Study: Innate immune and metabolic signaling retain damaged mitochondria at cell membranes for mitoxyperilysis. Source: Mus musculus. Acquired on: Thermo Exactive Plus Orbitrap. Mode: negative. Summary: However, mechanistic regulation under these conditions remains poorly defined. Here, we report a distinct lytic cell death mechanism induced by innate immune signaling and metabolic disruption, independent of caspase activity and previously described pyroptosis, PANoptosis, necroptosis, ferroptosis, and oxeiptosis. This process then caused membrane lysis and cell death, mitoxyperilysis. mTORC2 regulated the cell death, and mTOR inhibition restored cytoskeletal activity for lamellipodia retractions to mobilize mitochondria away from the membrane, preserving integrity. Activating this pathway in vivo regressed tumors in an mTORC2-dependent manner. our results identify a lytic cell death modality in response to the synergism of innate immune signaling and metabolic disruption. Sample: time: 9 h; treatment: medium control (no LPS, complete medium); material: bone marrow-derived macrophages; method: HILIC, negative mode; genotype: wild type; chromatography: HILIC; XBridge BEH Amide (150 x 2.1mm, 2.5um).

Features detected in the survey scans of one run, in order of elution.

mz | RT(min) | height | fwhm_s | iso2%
586.9441 | 16.12 | 4.0e5 | 18 | -
132.8678 | 16.12 | 2.5e5 | 18 | -
364.9861 | 16.12 | 1.8e5 | 31 | -
187.1089 | 16.15 | 4.7e5 | 16 | -
340.9343 | 16.19 | 8.0e5 | 20 | -
258.9310 | 16.19 | 3.3e5 | 20 | -
68.3866 | 16.23 | 1.1e6 | 11 | -
236.9948 | 16.23 | 8.6e5 | 11 | -
259.0731 | 16.23 | 5.0e5 | 11 | -
237.1865 | 16.23 | 4.2e5 | 11 | -
237.0365 | 16.23 | 3.9e5 | 16 | -
235.0754 | 16.23 | 2.7e5 | 11 | -
93.9725 | 16.26 | 1.3e6 | 9 | -
387.0819 | 16.26 | 1.2e6 | 11 | -
136.0070 | 16.26 | 1.2e6 | 9 | -
81.9526 | 16.26 | 1.2e6 | 9 | -
322.0690 | 16.26 | 1.1e6 | 9 | -
469.0848 | 16.26 | 1.1e6 | 9 | -
91.6326 | 16.26 | 9.9e5 | 22 | -
302.0790 | 16.26 | 5.2e5 | 9 | -
231.9784 | 16.26 | 3.9e5 | 29 | -
338.9372 | 16.30 | 1.3e6 | 18 | -
625.0605 | 16.30 | 1.2e6 | 11 | -
707.0643 | 16.30 | 1.1e6 | 11 | -
869.0756 | 16.30 | 1.0e6 | 13 | -
502.9426 | 16.30 | 6.8e5 | 22 | -
789.0685 | 16.30 | 6.1e5 | 13 | -
208.9311 | 16.30 | 3.5e5 | 13 | -
225.0242 | 16.38 | 1.3e6 | 154 | -
234.9758 | 16.38 | 6.8e5 | 32 | -
141.0609 | 16.38 | 3.3e5 | 52 | -
289.0804 | 16.41 | 1.3e6 | 9 | -
349.1017 | 16.41 | 1.2e6 | 9 | -
209.0044 | 16.41 | 9.4e5 | 121 | -
554.0405 | 16.41 | 7.9e5 | 44 | -
267.0984 | 16.41 | 7.1e5 | 7 | -
171.0276 | 16.41 | 5.2e5 | 64 | -
538.0195 | 16.41 | 4.8e5 | 32 | -
253.0863 | 16.41 | 4.3e5 | 7 | -
299.1226 | 16.41 | 2.9e5 | 9 | -
62.1864 | 16.41 | 2.8e5 | 80 | -
447.9853 | 16.41 | 2.5e5 | 39 | -
756.0425 | 16.41 | 2.4e5 | 9 | -
398.9819 | 16.41 | 2.3e5 | 16 | -
499.0394 | 16.41 | 1.9e5 | 11 | -
125.9003 | 16.41 | 1.6e5 | 18 | -
387.2263 | 16.41 | 7.7e4 | 23 | -
342.2003 | 16.41 | 6.9e4 | 14 | -
173.0932 | 16.45 | 6.9e5 | 9 | -
140.9993 | 16.45 | 4.4e5 | 37 | -
217.1192 | 16.45 | 4.4e5 | 11 | -
897.5032 | 16.45 | 2.4e5 | 39 | -
236.9712 | 16.45 | 2.2e5 | 21 | -
140.9824 | 16.45 | 7.0e4 | 28 | -
881.0539 | 16.49 | 9.5e5 | 39 | -
269.1117 | 16.49 | 4.9e5 | 7 | -
187.1088 | 16.49 | 4.9e5 | 7 | -
141.0337 | 16.49 | 3.9e5 | 11 | -
115.0401 | 16.49 | 2.0e5 | 18 | -
259.1296 | 16.49 | 1.9e5 | 16 | -
348.9660 | 16.49 | 1.8e5 | 14 | -
691.1906 | 16.49 | 1.7e5 | 28 | -
115.0764 | 16.49 | 1.5e5 | 14 | -
92.9279 | 16.49 | 8.9e4 | 18 | -
180.9570 | 16.49 | 6.9e4 | 9 | -
63.1686 | 16.49 | 5.9e4 | 16 | -
692.9933 | 16.53 | 1.1e6 | 39 | -
211.0823 | 16.53 | 1.0e6 | 11 | -
529.9875 | 16.53 | 2.9e5 | 16 | -
155.0327 | 16.53 | 2.6e5 | 16 | -
826.5232 | 16.53 | 2.2e5 | 23 | -
141.0394 | 16.53 | 1.9e5 | 11 | -
140.9938 | 16.53 | 1.1e5 | 14 | -
85.5946 | 16.53 | 9.9e4 | 87 | -
341.1969 | 16.57 | 6.6e5 | 39 | -
785.0203 | 16.57 | 3.7e5 | 23 | -
611.9930 | 16.57 | 2.2e5 | 11 | -
65.0839 | 16.57 | 1.5e5 | 32 | -
505.7684 | 16.57 | 8.3e4 | 25 | -
286.0603 | 16.61 | 7.9e5 | 9 | -
368.0634 | 16.61 | 6.7e5 | 9 | -
141.0615 | 16.61 | 3.1e5 | 11 | -
774.0044 | 16.61 | 2.9e5 | 32 | -
577.5507 | 16.61 | 1.5e5 | 37 | -
67.6220 | 16.61 | 1.0e5 | 73 | -
129.0922 | 16.61 | 8.6e4 | 34 | -
141.0501 | 16.61 | 8.3e4 | 39 | -
534.0160 | 16.61 | 7.5e4 | 32 | -
879.5503 | 16.64 | 8.9e5 | 39 | -
838.5498 | 16.64 | 6.9e5 | 32 | -
783.0296 | 16.64 | 5.8e5 | 39 | -
396.9816 | 16.64 | 5.5e5 | 55 | -
314.9786 | 16.64 | 4.0e5 | 55 | -
143.9913 | 16.64 | 3.3e5 | 60 | -
549.2309 | 16.64 | 3.2e5 | 7 | -
140.9983 | 16.64 | 3.1e5 | 23 | -
127.9965 | 16.64 | 2.5e5 | 16 | -
147.9465 | 16.64 | 2.0e5 | 28 | -
562.9889 | 16.64 | 1.9e5 | 23 | -
370.0109 | 16.64 | 1.9e5 | 12 | -
87.0085 | 16.64 | 1.7e5 | 41 | -
113.0245 | 16.64 | 9.7e4 | 21 | -
283.9792 | 16.64 | 7.9e4 | 25 | -
729.0564 | 16.64 | 7.2e4 | 14 | -
797.5467 | 16.68 | 5.0e5 | 23 | -
826.0224 | 16.68 | 4.5e5 | 32 | -
560.9882 | 16.68 | 4.4e5 | 9 | -
482.9801 | 16.68 | 3.1e5 | 35 | -
867.5277 | 16.68 | 3.0e5 | 30 | -
129.0557 | 16.68 | 2.0e5 | 12 | -
233.1547 | 16.68 | 1.9e5 | 21 | -
290.0882 | 16.68 | 9.0e4 | 32 | -
554.0075 | 16.68 | 8.4e4 | 23 | -
140.9926 | 16.68 | 6.9e4 | 25 | -
386.8257 | 16.68 | 6.9e4 | 16 | -
141.0347 | 16.72 | 4.5e5 | 32 | -
97.0269 | 16.72 | 2.2e5 | 23 | -
121.0296 | 16.72 | 2.1e5 | 23 | -
304.9669 | 16.72 | 9.7e4 | 39 | -
472.0032 | 16.72 | 9.4e4 | 46 | -
305.1633 | 16.72 | 7.1e4 | 35 | -
846.0448 | 16.76 | 8.9e5 | 9 | -
63.9619 | 16.76 | 4.1e5 | 7 | -
145.9655 | 16.76 | 3.5e5 | 9 | -
157.1234 | 16.76 | 2.8e5 | 41 | -
390.0008 | 16.76 | 1.7e5 | 23 | -
386.9451 | 16.76 | 8.2e4 | 9 | -
473.0384 | 16.76 | 7.6e4 | 23 | -
867.0261 | 16.80 | 4.9e5 | 32 | -
197.0069 | 16.80 | 4.9e5 | 14 | -
117.9759 | 16.80 | 2.2e5 | 32 | -
143.0713 | 16.80 | 9.1e4 | 19 | -
776.0014 | 16.80 | 7.5e4 | 12 | -
106.2712 | 16.80 | 6.1e4 | 16 | -
811.1161 | 16.84 | 6.7e5 | 7 | -
115.0037 | 16.84 | 6.2e5 | 12 | -
300.9918 | 16.84 | 5.4e5 | 12 | -
382.9952 | 16.84 | 5.2e5 | 12 | -
218.9888 | 16.84 | 3.6e5 | 9 | -
865.0332 | 16.84 | 3.5e5 | 39 | -
140.9726 | 16.84 | 3.0e5 | 41 | -
395.9848 | 16.84 | 2.6e5 | 23 | -
629.0055 | 16.84 | 2.5e5 | 12 | -
365.9821 | 16.84 | 2.4e5 | 12 | -
464.9977 | 16.84 | 2.1e5 | 12 | -
140.9835 | 16.84 | 1.5e5 | 30 | -
335.0895 | 16.88 | 8.7e5 | 12 | -
308.0307 | 16.88 | 4.7e5 | 67 | -
313.9816 | 16.88 | 2.2e5 | 18 | -
642.9923 | 16.88 | 1.9e5 | 23 | -
141.0362 | 16.88 | 1.7e5 | 11 | -
283.2642 | 16.88 | 1.7e5 | 18 | -
121.7288 | 16.88 | 5.6e4 | 35 | -
64.8077 | 16.88 | 4.6e4 | 48 | -
390.1021 | 16.91 | 8.0e5 | 11 | -
477.9872 | 16.91 | 5.2e5 | 39 | -
702.0289 | 16.91 | 3.8e5 | 39 | -
155.0327 | 16.91 | 3.0e5 | 28 | -
91.6331 | 16.91 | 2.6e5 | 16 | -
508.0106 | 16.91 | 2.0e5 | 7 | -
144.0246 | 16.91 | 1.9e5 | 32 | -
119.0350 | 16.91 | 1.6e5 | 11 | -
335.0337 | 16.91 | 9.6e4 | 71 | -
220.0825 | 16.91 | 9.5e4 | 11 | -
456.0481 | 16.91 | 9.0e4 | 9 | -
342.2003 | 16.91 | 8.5e4 | 25 | -
230.9801 | 16.91 | 8.0e4 | 44 | -
199.0701 | 16.95 | 9.2e5 | 9 | -
392.0082 | 16.95 | 4.1e5 | 9 | -
474.0109 | 16.95 | 3.3e5 | 9 | -
556.0153 | 16.95 | 2.8e5 | 11 | -
510.0114 | 16.95 | 2.7e5 | 9 | -
554.1088 | 16.95 | 2.4e5 | 7 | -
538.0498 | 16.95 | 1.6e5 | 9 | -
592.0153 | 16.95 | 7.8e4 | 9 | -
130.0510 | 16.99 | 5.7e5 | 16 | -
145.9990 | 16.99 | 4.1e5 | 14 | -
897.1206 | 16.99 | 3.5e5 | 7 | -
194.0547 | 17.03 | 1.3e6 | 9 | -
651.1085 | 17.03 | 1.3e6 | 9 | -
733.1125 | 17.03 | 1.2e6 | 9 | -
487.1006 | 17.03 | 9.9e5 | 9 | -
405.0979 | 17.03 | 9.8e5 | 9 | -
815.1161 | 17.03 | 9.7e5 | 9 | -
569.1045 | 17.03 | 9.5e5 | 9 | -
219.0986 | 17.03 | 7.5e5 | 7 | -
323.0948 | 17.03 | 4.9e5 | 9 | -
690.0709 | 17.03 | 4.3e5 | 11 | -
215.0399 | 17.03 | 1.9e5 | 9 | -
141.0407 | 17.03 | 7.3e4 | 16 | -
428.0087 | 17.03 | 6.3e4 | 14 | -
112.0517 | 17.07 | 1.1e6 | 9 | -
213.0623 | 17.07 | 1.0e6 | 9 | -
516.0326 | 17.07 | 9.1e5 | 9 | -
434.0303 | 17.07 | 8.3e5 | 14 | -
680.0423 | 17.07 | 7.9e5 | 9 | -
598.0364 | 17.07 | 7.8e5 | 9 | -
762.0461 | 17.07 | 5.2e5 | 11 | -
608.0651 | 17.07 | 5.0e5 | 9 | -
190.0179 | 17.07 | 4.9e5 | 9 | -
352.0272 | 17.07 | 4.8e5 | 14 | -
198.0496 | 17.07 | 4.1e5 | 9 | -
444.0588 | 17.07 | 3.6e5 | 21 | -
174.0409 | 17.07 | 3.6e5 | 11 | -
131.0592 | 17.07 | 2.9e5 | 9 | -
844.0500 | 17.07 | 2.6e5 | 9 | -
265.0747 | 17.07 | 2.2e5 | 25 | -
362.0563 | 17.07 | 1.9e5 | 9 | -
101.0608 | 17.07 | 1.6e5 | 11 | -
245.1140 | 17.07 | 1.3e5 | 37 | -
526.0615 | 17.10 | 5.1e5 | 11 | -
124.0016 | 17.10 | 4.7e5 | 119 | -
82.0031 | 17.10 | 3.6e5 | 32 | -
374.0054 | 17.10 | 9.4e4 | 25 | -
193.0652 | 17.14 | 3.2e5 | 9 | -
275.0680 | 17.14 | 1.9e5 | 9 | -
288.0075 | 17.14 | 1.6e5 | 27 | -
135.0300 | 17.14 | 1.5e5 | 45 | -
141.0416 | 17.14 | 9.2e4 | 30 | -
115.0765 | 17.14 | 7.6e4 | 30 | -
838.0479 | 17.18 | 1.3e6 | 30 | -
472.0364 | 17.18 | 5.9e5 | 80 | -
867.0248 | 17.18 | 4.3e5 | 18 | -
783.0293 | 17.18 | 4.3e5 | 18 | -
692.0001 | 17.18 | 4.2e5 | 14 | -
365.1353 | 17.18 | 4.0e5 | 9 | -
865.0337 | 17.18 | 2.8e5 | 23 | -
184.0591 | 17.18 | 2.5e5 | 9 | -
141.0387 | 17.18 | 8.5e4 | 71 | -
171.1391 | 17.18 | 8.2e4 | 18 | -
879.5506 | 17.22 | 9.0e5 | 32 | -
257.0754 | 17.22 | 7.2e5 | 9 | -
175.0724 | 17.22 | 6.4e5 | 11 | -
527.9908 | 17.22 | 5.6e5 | 34 | -
140.9727 | 17.22 | 3.2e5 | 66 | -
826.0213 | 17.22 | 2.8e5 | 27 | -
756.5461 | 17.22 | 1.7e5 | 25 | -
140.9700 | 17.22 | 1.6e5 | 21 | -
364.9858 | 17.22 | 8.7e4 | 18 | -
744.0174 | 17.22 | 7.7e4 | 23 | -
304.8825 | 17.22 | 7.3e4 | 66 | -
180.9569 | 17.22 | 7.2e4 | 18 | -
198.0748 | 17.22 | 7.1e4 | 23 | -
339.0786 | 17.26 | 2.5e5 | 14 | -
87.0450 | 17.26 | 1.9e5 | 18 | -
185.1119 | 17.26 | 1.9e5 | 14 | -
141.0638 | 17.26 | 8.8e4 | 76 | -
110.1221 | 17.26 | 5.4e4 | 18 | -
72.0721 | 17.26 | 4.8e4 | 34 | -
287.0860 | 17.29 | 1.2e6 | 9 | -
176.0096 | 17.29 | 1.0e6 | 14 | -
692.9928 | 17.29 | 7.6e5 | 32 | -
91.6325 | 17.29 | 7.3e5 | 18 | -
391.5715 | 17.29 | 6.4e5 | 9 | -
198.0496 | 17.29 | 5.5e5 | 11 | -
316.0398 | 17.29 | 3.9e5 | 9 | -
178.0067 | 17.29 | 2.4e5 | 11 | -
65.0838 | 17.29 | 1.1e5 | 16 | -
280.0523 | 17.29 | 9.7e4 | 21 | -
66.9163 | 17.29 | 9.0e4 | 76 | -
305.0792 | 17.29 | 9.0e4 | 11 | -
259.1297 | 17.29 | 8.9e4 | 14 | -
141.0646 | 17.29 | 7.9e4 | 44 | -
856.0830 | 17.33 | 1.0e6 | 18 | -
195.0437 | 17.33 | 5.9e5 | 12 | -
483.0083 | 17.33 | 5.0e5 | 16 | -
195.0510 | 17.33 | 4.2e5 | 11 | -
756.0440 | 17.33 | 3.2e5 | 9 | -
882.0562 | 17.33 | 2.0e5 | 18 | -
117.0193 | 17.33 | 9.1e4 | 11 | -
784.0328 | 17.33 | 8.3e4 | 16 | -
236.9992 | 17.37 | 1.3e6 | 18 | -
565.0121 | 17.37 | 4.7e5 | 16 | -
538.0198 | 17.37 | 4.3e5 | 30 | -
401.0057 | 17.37 | 3.9e5 | 16 | -
729.0199 | 17.37 | 3.9e5 | 14 | -
828.5521 | 17.37 | 3.5e5 | 16 | -
839.5473 | 17.37 | 3.3e5 | 11 | -
798.5415 | 17.37 | 3.2e5 | 16 | -
746.5485 | 17.37 | 2.8e5 | 14 | -
480.0008 | 17.37 | 2.3e5 | 16 | -
757.5409 | 17.37 | 2.2e5 | 9 | -
423.0977 | 17.37 | 2.1e5 | 14 | -
422.0189 | 17.37 | 2.0e5 | 16 | -
292.0105 | 17.37 | 1.9e5 | 11 | -
186.0384 | 17.37 | 1.8e5 | 9 | -
85.0293 | 17.37 | 8.5e4 | 50 | -
345.0155 | 17.37 | 8.4e4 | 23 | -
305.1633 | 17.37 | 7.2e4 | 14 | -
221.0666 | 17.41 | 1.3e6 | 14 | -
510.0615 | 17.41 | 1.2e6 | 16 | -
778.0564 | 17.41 | 1.0e6 | 18 | -
450.0406 | 17.41 | 1.0e6 | 18 | -
229.0805 | 17.41 | 9.0e5 | 11 | -
385.0730 | 17.41 | 9.0e5 | 11 | -
501.1933 | 17.41 | 6.9e5 | 11 | -
606.1631 | 17.41 | 6.9e5 | 11 | -
860.0612 | 17.41 | 6.6e5 | 18 | -
319.0022 | 17.41 | 6.5e5 | 16 | -
418.1118 | 17.41 | 5.4e5 | 14 | -
127.0513 | 17.41 | 4.0e5 | 9 | -
445.0937 | 17.41 | 3.8e5 | 9 | -
647.0166 | 17.41 | 3.7e5 | 16 | -
368.0377 | 17.41 | 3.6e5 | 18 | -
347.0531 | 17.41 | 3.2e5 | 11 | -
113.0245 | 17.41 | 2.9e5 | 14 | -
880.5458 | 17.41 | 2.6e5 | 14 | -
119.0350 | 17.41 | 2.6e5 | 14 | -
101.0244 | 17.41 | 2.6e5 | 20 | -
161.0456 | 17.41 | 2.0e5 | 21 | -
215.0174 | 17.41 | 8.4e4 | 11 | -
696.0526 | 17.45 | 1.3e6 | 16 | -
524.1590 | 17.45 | 1.2e6 | 11 | -
363.0908 | 17.45 | 1.2e6 | 14 | -
189.0882 | 17.45 | 5.2e5 | 14 | -
869.5546 | 17.45 | 2.5e5 | 11 | -
620.0247 | 17.45 | 2.4e5 | 27 | -
71.0134 | 17.45 | 2.1e5 | 16 | -
65.0840 | 17.45 | 1.4e5 | 25 | -
141.0454 | 17.45 | 7.5e4 | 14 | -
215.0650 | 17.49 | 7.5e5 | 11 | -
787.5506 | 17.49 | 2.9e5 | 14 | -
800.0530 | 17.49 | 2.7e5 | 30 | -
140.9735 | 17.49 | 2.6e5 | 37 | -
144.0246 | 17.49 | 1.6e5 | 25 | -
438.9973 | 17.49 | 9.0e4 | 36 | -
141.0525 | 17.49 | 8.5e4 | 55 | -
135.0203 | 17.49 | 7.8e4 | 25 | -
894.0596 | 17.52 | 1.1e6 | 14 | -
243.0595 | 17.52 | 4.6e5 | 7 | -
324.0936 | 17.52 | 3.5e5 | 7 | -
459.9957 | 17.52 | 2.2e5 | 11 | -
624.0035 | 17.52 | 1.8e5 | 11 | -
131.9834 | 17.52 | 1.6e5 | 11 | -
377.9921 | 17.52 | 1.5e5 | 9 | -
304.9660 | 17.52 | 1.3e5 | 32 | -
184.0592 | 17.56 | 1.1e6 | 11 | -
430.0682 | 17.56 | 6.4e5 | 11 | -
512.0712 | 17.56 | 5.0e5 | 9 | -
161.0568 | 17.56 | 3.7e5 | 11 | -
143.0235 | 17.56 | 3.0e5 | 55 | -
649.0109 | 17.56 | 1.9e5 | 25 | -
134.0472 | 17.60 | 4.4e5 | 25 | -
288.1204 | 17.60 | 4.0e5 | 7 | -
408.1620 | 17.60 | 3.1e5 | 9 | -
97.0269 | 17.60 | 1.8e5 | 11 | -
403.0003 | 17.60 | 1.6e5 | 25 | -
273.0702 | 17.64 | 1.3e6 | 9 | -
140.9931 | 17.64 | 1.5e5 | 39 | -
80.9251 | 17.64 | 1.2e5 | 112 | -
307.0737 | 17.67 | 6.0e5 | 7 | -
232.0939 | 17.67 | 5.9e5 | 16 | -
361.9962 | 17.67 | 4.2e5 | 9 | -
492.0645 | 17.67 | 3.9e5 | 7 | -
219.5625 | 17.67 | 3.6e5 | 9 | -
206.0019 | 17.67 | 1.6e5 | 11 | -
441.0479 | 17.71 | 1.3e6 | 9 | -
787.0702 | 17.71 | 1.2e6 | 9 | -
851.0681 | 17.71 | 1.0e6 | 9 | -
869.0742 | 17.71 | 1.0e6 | 9 | -
405.0316 | 17.71 | 6.7e5 | 13 | -
613.0033 | 17.71 | 6.2e5 | 16 | -
530.9979 | 17.71 | 6.2e5 | 16 | -
246.0415 | 17.71 | 5.1e5 | 11 | -
225.9865 | 17.71 | 4.8e5 | 9 | -
140.9993 | 17.71 | 4.6e5 | 18 | -
204.0046 | 17.71 | 4.5e5 | 9 | -
591.0197 | 17.71 | 3.3e5 | 13 | -
307.9897 | 17.71 | 2.2e5 | 9 | -
356.9945 | 17.71 | 2.0e5 | 25 | -
800.5343 | 17.71 | 8.8e4 | 9 | -
215.0174 | 17.71 | 7.8e4 | 20 | -
226.0277 | 17.71 | 7.7e4 | 20 | -
509.0158 | 17.75 | 9.1e5 | 13 | -
695.0076 | 17.75 | 4.5e5 | 16 | -
314.0969 | 17.75 | 3.8e5 | 11 | -
859.0154 | 17.75 | 3.0e5 | 13 | -
851.5534 | 17.75 | 2.9e5 | 13 | -
567.0068 | 17.75 | 2.6e5 | 29 | -
261.9865 | 17.75 | 2.5e5 | 9 | -
448.9958 | 17.75 | 2.1e5 | 11 | -
485.0032 | 17.75 | 1.8e5 | 34 | -
418.1833 | 17.75 | 1.7e5 | 18 | -
140.0091 | 17.75 | 1.5e5 | 82 | -
141.0406 | 17.75 | 1.3e5 | 69 | -
562.1265 | 17.79 | 1.2e6 | 9 | -
480.1227 | 17.79 | 1.2e6 | 11 | -
171.0065 | 17.79 | 5.6e5 | 41 | -
664.0918 | 17.79 | 5.0e5 | 9 | -
582.0885 | 17.79 | 4.3e5 | 9 | -
777.0115 | 17.79 | 3.8e5 | 13 | -
331.0499 | 17.82 | 1.3e6 | 9 | -
481.1471 | 17.82 | 1.3e6 | 9 | -
883.0936 | 17.82 | 1.2e6 | 9 | -
249.0467 | 17.82 | 1.0e6 | 11 | -
495.0558 | 17.82 | 9.9e5 | 9 | -
577.0595 | 17.82 | 9.8e5 | 9 | -
203.0206 | 17.82 | 7.9e5 | 11 | -
167.0438 | 17.82 | 7.7e5 | 9 | -
477.1190 | 17.82 | 5.1e5 | 9 | -
